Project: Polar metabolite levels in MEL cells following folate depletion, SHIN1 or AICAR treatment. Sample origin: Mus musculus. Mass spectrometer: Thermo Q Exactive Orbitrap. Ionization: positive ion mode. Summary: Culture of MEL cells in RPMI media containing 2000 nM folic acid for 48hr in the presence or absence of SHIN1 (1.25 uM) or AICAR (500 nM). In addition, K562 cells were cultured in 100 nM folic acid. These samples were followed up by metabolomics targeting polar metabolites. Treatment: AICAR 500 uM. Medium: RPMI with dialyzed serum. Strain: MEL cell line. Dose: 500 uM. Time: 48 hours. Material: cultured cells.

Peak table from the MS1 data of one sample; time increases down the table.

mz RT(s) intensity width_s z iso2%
96.928 1106 1.4e6 16 - -
234.840 1106 5.5e5 17 - -
560.727 1106 4.3e5 13 - -
476.745 1106 3.9e5 12 - -
314.788 1106 2.4e6 16 1 38
276.832 1106 1.4e6 16 1 32
376.788 1107 9.5e5 13 - -
414.744 1107 5.1e5 13 1 33
370.754 1107 4.6e5 15 - -
338.832 1107 3.5e5 16 1 31
378.786 1107 3.3e5 13 1 14
251.055 1107 2.9e5 30 - -
243.981 1114 5.5e5 29 1 -
252.049 1114 3.1e5 35 - -
277.095 1114 2.5e5 34 - -
89.107 1132 4.5e5 94 - -
72.081 1137 4.6e5 99 - -
250.892 1137 4.4e5 26 - -
184.920 1137 2.6e5 32 - -
290.884 1137 2.6e5 25 - -
128.107 1143 5.0e5 64 - -
123.055 1147 3.4e5 74 1 -
234.918 1153 3.1e5 60 - -
123.055 1173 2.8e5 15 - -
104.071 1179 3.8e5 77 - -
